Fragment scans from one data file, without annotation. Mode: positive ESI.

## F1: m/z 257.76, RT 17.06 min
128.97 36
139.96 999
140.90 39
166.85 30
197.98 60
210.00 214
213.05 48
214.05 38
221.97 45
230.89 31
239.00 70
240.01 155
241.06 67
242.96 371

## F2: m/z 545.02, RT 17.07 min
359.06 363
382.15 229
385.13 280
413.01 488
415.06 410
424.12 229
427.20 234
498.10 232
500.11 300
501.08 263
526.19 999
527.12 793
528.04 468
529.08 223

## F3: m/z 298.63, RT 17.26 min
167.85 450
169.92 195
208.15 86
225.99 85
238.95 112
253.94 624
255.08 115
262.99 169
266.01 165
270.97 174
280.13 164
280.99 999
282.06 124
288.76 149

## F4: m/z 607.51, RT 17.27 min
330.00 174
331.05 170
331.99 67
348.03 88
348.98 87
354.97 59
355.94 58
558.01 53
561.12 80
562.08 45
573.01 55
588.03 999
589.00 693
590.03 198

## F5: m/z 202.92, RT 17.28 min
73.85 619
83.82 84
86.04 115
87.90 116
112.85 145
118.08 181
142.88 999
158.00 238
173.87 126
175.01 104
183.93 135
184.96 804
186.22 102
193.06 101

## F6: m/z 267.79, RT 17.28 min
135.98 49
164.87 704
180.95 130
202.97 999
204.02 100
208.87 301
221.02 33
223.99 309
237.05 38
239.06 37
249.03 260
249.99 171
251.00 32
257.80 35

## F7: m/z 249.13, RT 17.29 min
168.91 33
177.85 43
179.03 148
191.08 58
203.19 41
203.97 61
206.22 33
207.12 37
221.04 999
222.06 124
231.15 158
232.05 162
232.87 49
234.03 46

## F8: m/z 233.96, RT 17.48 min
69.83 60
109.91 397
121.91 17
137.86 105
162.03 514
165.92 999
173.98 15
189.97 175
191.01 37
207.04 588
214.95 15
215.94 18
217.01 169
218.12 35

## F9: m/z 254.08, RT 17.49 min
140.02 12
194.11 885
195.02 999
196.01 56
208.99 12
212.06 56
220.09 59
236.08 21
237.04 903
238.11 60

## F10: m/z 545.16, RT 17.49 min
227.05 288
319.26 393
359.15 419
361.15 303
413.05 405
415.07 496
424.13 301
427.24 376
484.18 285
500.20 300
501.15 337
526.11 999
527.15 989
528.12 380

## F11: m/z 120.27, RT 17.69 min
57.85 346
58.86 999
59.87 446
71.74 20
72.80 70
73.83 931
98.85 26
100.89 68
101.82 611
102.86 31
107.27 28
107.84 240
108.42 29
108.95 25

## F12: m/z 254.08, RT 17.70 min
140.01 12
185.02 11
194.05 913
194.98 999
196.00 39
208.99 12
212.07 69
220.08 52
235.09 14
236.08 20
237.08 865
238.02 42

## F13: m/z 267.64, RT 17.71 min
121.93 38
135.94 45
164.92 664
181.02 119
203.02 999
203.97 116
208.88 322
221.05 39
224.01 320
226.21 41
237.05 53
249.03 313
250.02 192
258.22 39

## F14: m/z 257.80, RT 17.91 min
129.06 35
139.95 999
140.93 39
166.93 37
181.90 30
197.97 67
210.00 189
213.00 52
214.04 27
222.03 32
239.01 59
240.00 120
241.04 68
243.01 315

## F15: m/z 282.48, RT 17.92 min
149.96 408
150.97 41
151.89 320
153.94 350
183.07 28
192.13 999
193.12 101
200.03 31
218.99 26
264.10 74
265.04 275
265.98 20
272.98 354
273.71 145

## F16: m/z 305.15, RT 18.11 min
176.01 161
245.00 999
245.97 104
257.01 116
257.99 97
262.08 670
263.12 117
276.06 263
286.02 205
287.05 332
288.07 197
294.95 76
295.60 797
296.37 100

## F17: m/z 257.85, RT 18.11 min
128.95 27
139.89 999
140.92 61
181.96 27
197.97 56
210.00 155
213.02 38
222.14 38
231.08 25
239.01 49
240.08 135
241.06 63
242.97 263
243.97 27

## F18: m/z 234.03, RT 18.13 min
69.89 67
109.87 454
137.96 115
161.98 597
165.96 999
173.95 12
189.90 195
191.13 27
205.06 15
207.03 595
214.99 22
216.01 27
216.97 169
217.99 36

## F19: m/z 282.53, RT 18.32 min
139.96 31
150.00 476
150.98 23
151.89 266
153.96 344
191.99 999
192.54 144
193.06 70
199.99 36
247.10 20
264.14 78
264.98 300
272.61 38
273.17 536

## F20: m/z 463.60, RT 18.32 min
344.12 203
346.19 154
347.11 489
348.13 719
349.20 345
365.12 477
366.11 405
403.09 351
404.12 432
418.17 181
419.21 286
444.18 614
445.10 999
446.15 650

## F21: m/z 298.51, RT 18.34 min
167.86 532
169.92 197
207.85 140
226.02 71
253.96 413
255.02 114
263.05 155
265.99 100
270.98 119
280.02 114
280.93 999
281.87 91
287.96 97
288.67 106

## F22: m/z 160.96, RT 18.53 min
59.84 138
83.89 999
89.80 113
100.89 185
113.94 95
114.89 105
115.91 94
117.92 46
129.96 502
132.86 166
141.97 93
142.96 266
143.95 230
151.41 55

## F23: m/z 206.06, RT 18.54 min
75.87 329
130.05 42
144.91 67
146.80 129
158.94 36
161.95 75
174.95 31
177.03 33
177.98 36
183.75 36
187.04 999
187.97 801
189.06 50
193.22 47

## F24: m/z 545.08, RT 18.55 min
227.02 916
319.23 633
359.10 378
361.19 470
385.29 503
414.97 550
416.09 336
424.11 329
427.17 490
498.04 335
525.87 755
526.44 456
527.19 999
528.06 434

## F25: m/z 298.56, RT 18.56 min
167.83 430
169.89 215
211.05 57
226.00 62
253.99 491
255.08 84
263.03 123
266.04 100
270.98 104
279.06 61
280.04 148
281.01 999
281.90 64
288.72 158

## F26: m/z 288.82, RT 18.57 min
157.04 90
224.10 404
247.24 288
258.36 114
263.52 155
267.09 501
271.64 235
272.49 332
273.10 83
274.13 181
275.22 375
279.84 999
281.26 291
282.14 125

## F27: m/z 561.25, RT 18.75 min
328.01 231
346.04 456
414.03 158
431.22 543
432.24 148
440.15 168
440.95 130
501.10 135
516.20 166
542.18 999
543.14 690
544.06 295
545.14 431
551.03 138

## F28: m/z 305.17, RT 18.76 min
175.99 173
245.08 999
246.06 125
257.06 157
258.05 104
258.96 75
261.99 677
262.98 94
276.04 382
286.08 196
287.11 398
288.13 191
295.47 969
296.15 214

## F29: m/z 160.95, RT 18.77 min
59.86 215
83.83 999
89.87 122
101.00 297
113.85 204
114.90 125
115.91 136
117.86 88
129.91 699
132.89 185
141.87 125
142.91 302
143.96 185
151.57 110

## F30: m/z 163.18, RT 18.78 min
59.87 999
60.90 39
84.82 76
101.99 244
102.84 821
103.83 41
106.91 20
130.88 26
133.92 20
134.85 22
143.90 163
144.93 54
145.90 19
151.00 41

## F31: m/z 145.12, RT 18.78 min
83.98 74
85.10 30
89.85 24
96.94 44
97.90 999
98.99 223
99.97 30
103.04 19
114.03 31
116.01 100
116.86 83
126.08 43
127.12 29
127.93 31

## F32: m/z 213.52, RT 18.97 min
69.86 77
83.90 61
115.99 70
123.01 54
140.97 53
151.87 238
166.99 135
167.86 58
184.07 154
185.00 78
191.93 115
195.00 999
195.94 287
197.05 53

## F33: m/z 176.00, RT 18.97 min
59.85 318
83.86 582
111.92 131
115.88 270
128.92 273
129.96 594
131.92 67
139.88 56
147.02 57
156.96 999
157.98 710
158.99 255
163.45 99
166.22 124

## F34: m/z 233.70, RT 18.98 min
103.90 472
118.03 132
174.95 129
187.03 276
187.97 86
189.00 117
189.98 101
202.48 161
202.99 84
204.99 880
215.02 999
216.00 351
223.71 496
224.50 85

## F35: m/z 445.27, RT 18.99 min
316.09 212
324.17 195
327.17 135
329.07 134
330.07 999
338.71 206
348.20 291
354.99 146
385.02 151
398.50 310
399.08 221
426.14 486
427.14 941
428.10 667

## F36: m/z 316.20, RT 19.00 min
184.95 672
188.01 351
202.88 799
204.00 194
205.99 229
216.12 290
226.23 161
243.18 386
254.20 406
288.78 158
289.46 207
298.23 999
299.31 374
300.21 443

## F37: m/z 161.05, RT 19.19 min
59.85 193
83.83 999
89.88 165
100.88 204
113.89 118
114.95 118
115.87 76
118.05 56
129.93 637
132.85 189
141.89 88
142.92 338
143.96 268
151.35 76

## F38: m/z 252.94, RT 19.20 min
83.90 57
139.94 84
148.89 111
184.98 148
192.88 95
194.01 999
195.05 889
207.99 201
212.04 62
220.04 76
234.00 74
235.01 115
236.04 60
237.06 868

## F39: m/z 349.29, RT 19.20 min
135.92 174
230.07 72
231.16 236
233.11 137
288.22 106
289.10 183
290.09 75
302.26 80
303.06 64
304.13 109
304.99 75
330.04 999
331.05 596
332.04 202

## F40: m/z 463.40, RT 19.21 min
340.13 112
343.08 214
347.15 368
348.14 999
357.08 123
358.09 175
365.24 153
366.22 247
403.03 304
418.13 159
419.22 353
444.18 677
445.17 710
446.08 301

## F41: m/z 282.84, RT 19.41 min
140.01 20
149.98 339
150.95 29
151.96 229
153.97 274
162.06 15
191.96 999
192.77 300
200.30 18
219.02 19
264.06 63
265.05 246
272.96 416
273.73 177

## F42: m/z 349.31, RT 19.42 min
135.99 118
231.01 273
233.11 87
249.10 81
251.22 79
288.07 102
289.00 154
290.06 102
303.14 96
304.04 94
305.14 102
330.09 999
331.05 653
332.13 237

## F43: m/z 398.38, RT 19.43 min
206.91 382
229.92 105
266.05 95
269.09 126
269.95 197
282.04 152
283.03 160
284.05 122
298.05 131
354.16 155
379.13 833
380.13 980
381.10 489
381.99 999

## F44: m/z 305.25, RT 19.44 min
176.02 173
245.08 999
246.04 108
257.08 143
258.05 97
258.93 134
262.05 641
263.14 123
276.01 316
286.13 156
287.11 362
288.14 198
295.46 803
296.10 205

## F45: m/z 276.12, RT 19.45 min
201.98 94
210.09 94
211.99 194
215.16 74
227.96 102
231.13 358
231.99 72
242.01 112
243.00 314
243.98 999
245.05 237
257.57 54
258.09 773
258.96 194

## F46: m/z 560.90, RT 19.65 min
319.27 315
328.04 244
345.82 348
430.19 210
431.11 369
441.25 261
445.18 153
515.09 186
516.25 187
541.17 399
542.19 999
543.19 635
544.18 279
545.16 212

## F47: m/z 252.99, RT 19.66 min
139.97 31
148.83 68
185.06 111
192.88 71
194.05 940
194.98 999
201.03 49
208.00 133
212.01 70
220.03 50
234.04 50
235.00 118
236.02 38
237.03 968

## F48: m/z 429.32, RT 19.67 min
222.97 149
247.99 161
249.02 254
299.07 160
300.15 336
309.05 185
313.05 226
314.11 214
338.10 160
339.01 195
369.06 159
410.15 836
411.10 999
412.11 643

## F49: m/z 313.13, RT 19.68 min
175.05 201
185.00 482
211.95 219
214.11 740
215.09 999
240.14 268
244.12 157
268.14 143
269.01 263
285.26 754
294.23 387
295.12 532
295.88 863
298.19 217

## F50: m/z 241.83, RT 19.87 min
111.87 84
128.95 45
150.85 120
151.92 32
152.87 55
167.88 54
180.85 100
195.96 29
210.10 31
214.99 46
222.95 225
224.02 175
225.08 999
231.97 42

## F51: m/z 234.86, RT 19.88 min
69.87 59
109.93 426
117.94 214
131.95 24
137.91 110
162.01 577
165.95 999
166.95 21
189.95 170
190.98 44
207.00 622
208.13 26
216.99 186
217.99 44

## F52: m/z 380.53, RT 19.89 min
264.17 54
282.21 29
283.00 32
288.96 28
290.01 999
290.61 51
319.22 45
320.00 44
320.90 29
334.01 30
361.05 120
362.13 192
363.12 113
364.16 41

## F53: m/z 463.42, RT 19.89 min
342.07 110
346.17 112
347.14 325
348.17 869
357.99 127
365.17 275
366.07 469
403.10 373
418.11 235
419.12 250
427.20 156
444.15 854
445.10 999
446.05 417

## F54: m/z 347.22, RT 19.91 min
137.91 713
245.23 94
249.18 133
251.16 797
286.13 100
302.13 104
304.23 376
305.87 174
318.09 181
319.20 999
319.82 150
320.33 896
328.86 249
330.08 135

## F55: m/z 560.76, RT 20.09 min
241.15 142
319.19 288
327.99 188
345.94 359
430.07 241
431.12 423
441.19 289
515.11 224
516.17 195
541.27 565
542.25 999
543.14 393
544.03 267
545.02 253

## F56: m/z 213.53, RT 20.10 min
69.82 71
116.05 101
123.04 125
151.86 211
167.02 260
167.99 211
168.95 70
184.12 225
185.10 114
193.99 119
195.01 999
195.94 222
197.07 94
203.37 89

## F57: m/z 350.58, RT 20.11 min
169.93 158
230.05 254
235.98 112
253.03 119
254.01 758
259.99 224
290.09 999
306.13 137
307.11 108
315.18 186
332.07 729
333.13 505
334.13 133
341.92 125

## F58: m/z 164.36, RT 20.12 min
59.93 204
60.86 147
102.93 184
103.91 184
119.97 71
120.89 72
121.95 379
135.98 78
137.07 75
142.92 259
144.92 61
145.95 999
146.89 124
151.74 203

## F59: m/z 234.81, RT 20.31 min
69.83 69
109.87 425
117.95 243
131.96 19
137.89 118
162.03 566
165.90 999
173.93 16
189.96 200
191.07 36
207.04 654
215.91 16
216.97 200
217.99 39

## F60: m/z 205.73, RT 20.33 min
75.86 322
129.88 85
144.99 126
146.82 62
158.97 44
161.97 65
163.02 37
175.11 39
177.04 50
186.97 999
187.99 845
192.85 212
195.51 85
196.06 72

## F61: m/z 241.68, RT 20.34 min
111.85 82
150.78 164
151.88 59
152.96 43
167.85 102
180.89 105
195.13 39
196.14 39
216.96 81
217.94 47
222.98 493
223.97 223
225.09 999
232.10 74

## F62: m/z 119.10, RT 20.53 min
57.84 999
58.83 808
59.85 29
71.95 143
72.86 30
86.88 16
99.97 10
100.83 54
102.04 17

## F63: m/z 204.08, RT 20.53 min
73.83 684
83.94 93
102.02 78
112.86 208
142.92 999
143.88 111
145.05 107
158.09 109
159.14 80
160.97 101
172.00 96
175.18 172
184.89 912
186.01 314

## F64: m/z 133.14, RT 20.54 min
85.88 999
86.87 107
89.86 254
90.86 26
104.85 51
113.89 26
114.89 88
115.87 23
120.46 11
124.93 52

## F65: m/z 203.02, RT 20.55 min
73.80 806
98.06 107
112.82 260
117.87 134
142.89 802
153.78 85
158.09 284
160.73 108
175.15 118
183.92 84
184.51 74
185.09 999
186.00 214
192.07 97

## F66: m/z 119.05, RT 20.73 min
57.84 930
58.92 999
59.77 39
71.94 151
72.91 10
99.96 50
100.90 29

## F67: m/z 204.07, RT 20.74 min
73.86 828
83.77 96
85.92 151
97.87 118
112.94 250
120.03 112
142.89 999
157.17 154
158.08 173
173.01 90
184.12 150
184.93 834
186.05 403
187.00 106

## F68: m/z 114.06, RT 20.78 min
58.83 36
59.41 51
59.99 90
69.91 267
71.94 590
78.94 168
85.98 999
95.95 828
99.02 70

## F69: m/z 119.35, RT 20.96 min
57.81 562
58.85 999
59.87 108
73.05 51
73.98 19
100.14 28
101.76 23
102.81 39

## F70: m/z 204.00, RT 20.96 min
70.05 93
73.86 676
112.95 193
118.10 120
130.08 112
142.93 602
146.89 96
157.97 310
162.10 93
175.05 129
185.02 999
185.97 405
191.92 209
194.93 286

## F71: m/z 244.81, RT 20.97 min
111.89 198
119.98 187
128.95 72
146.93 243
180.97 349
185.00 211
198.03 82
199.98 160
217.02 463
226.03 387
226.97 999
227.99 160
228.98 183
230.01 234

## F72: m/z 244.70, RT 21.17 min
111.85 181
119.92 179
146.98 206
180.97 395
185.00 192
198.01 78
199.09 70
200.02 108
216.98 357
226.05 386
227.04 999
228.05 163
228.96 144
230.01 212

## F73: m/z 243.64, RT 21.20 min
128.93 119
146.90 277
183.99 78
185.02 169
197.02 107
198.01 303
209.06 81
210.04 132
215.00 180
215.99 106
225.03 978
226.04 822
227.04 999
228.96 283

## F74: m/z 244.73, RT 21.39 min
111.89 105
119.92 182
146.94 226
181.03 441
184.94 231
198.02 99
199.03 100
199.95 163
217.01 438
225.99 347
227.01 999
228.03 193
228.97 191
229.98 230

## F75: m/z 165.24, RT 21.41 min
94.95 123
118.89 90
120.03 257
120.88 157
121.93 466
122.90 95
135.99 100
136.97 204
143.87 267
145.95 999
146.89 488
147.95 94
148.97 151
152.82 232

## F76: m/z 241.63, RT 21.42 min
111.89 67
129.00 49
150.86 111
151.95 32
152.95 56
167.88 38
180.85 104
195.07 38
210.79 38
216.99 32
222.94 196
224.03 210
225.07 999
231.77 62

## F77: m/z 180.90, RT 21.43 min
69.96 300
109.96 110
120.95 999
125.04 167
135.23 124
135.92 101
136.75 110
139.91 79
148.28 98
154.12 155
157.36 185
160.87 59
163.04 238
163.99 200

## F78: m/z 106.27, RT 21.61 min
78.01 993
82.70 137
85.25 220
87.91 495
91.35 585
92.17 319
92.90 102
93.76 427
94.32 432
94.94 116
95.80 999
97.13 166
103.37 170
106.00 133

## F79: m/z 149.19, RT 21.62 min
101.92 162
129.93 999
130.88 121
131.89 10

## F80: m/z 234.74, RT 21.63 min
69.81 83
109.89 478
117.91 148
121.87 14
131.92 10
137.85 114
162.02 511
165.90 999
173.97 11
189.99 194
191.07 42
207.03 603
217.00 206
218.01 37

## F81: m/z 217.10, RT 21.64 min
82.97 57
84.05 43
122.92 59
136.97 636
143.89 71
146.99 41
149.00 999
172.04 81
174.13 78
188.10 44
189.07 364
189.92 167
199.08 144
199.99 262

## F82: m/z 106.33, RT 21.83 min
77.91 759
82.91 104
85.45 20
91.39 381
91.97 179
92.57 91
93.77 44
94.35 189
95.82 999
96.74 463
100.81 117
101.49 48
103.04 272
106.45 94

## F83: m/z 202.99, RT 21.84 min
73.82 659
86.03 103
98.12 75
112.86 163
118.08 105
142.88 670
157.88 187
161.02 94
167.13 67
174.01 99
175.01 160
184.99 999
185.92 249
191.95 108

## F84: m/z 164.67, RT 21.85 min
60.03 39
94.90 47
119.82 42
120.85 79
121.92 460
123.00 60
135.99 98
136.92 140
143.24 334
145.95 999
146.86 260
152.04 345
152.96 57
155.04 43

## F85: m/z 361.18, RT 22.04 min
162.90 56
198.03 29
213.04 47
213.91 83
229.08 31
242.98 40
245.02 870
246.02 42
276.01 34
324.90 999
326.07 55
342.20 117
343.06 99
344.06 58

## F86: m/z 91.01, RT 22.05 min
58.97 28
60.77 39
61.78 195
71.78 999
73.01 90
78.45 28
79.00 61
87.84 29

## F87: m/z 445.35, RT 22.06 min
264.97 129
316.10 146
324.20 127
329.07 148
330.14 562
331.18 119
338.86 252
348.17 134
354.91 140
398.82 999
426.13 381
427.15 727
428.13 428
429.22 123

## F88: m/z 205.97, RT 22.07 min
75.89 308
129.95 61
144.83 32
146.83 77
158.94 36
160.96 27
162.02 35
184.46 28
187.00 791
187.95 999
188.96 86
192.92 25
193.66 52
196.04 28

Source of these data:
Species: Streptomyces roseosporus
Mass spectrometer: LTQ FT
This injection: material: colony on agar; extract: polar; method: nanoDESI-MS, LTQ FT; treatment: actinobacterial signaling metabolite (HYM); medium: agar medium; time: day 3
Data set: Streptomyces roseosporus vs. bacterial signaling metabolite
MassIVE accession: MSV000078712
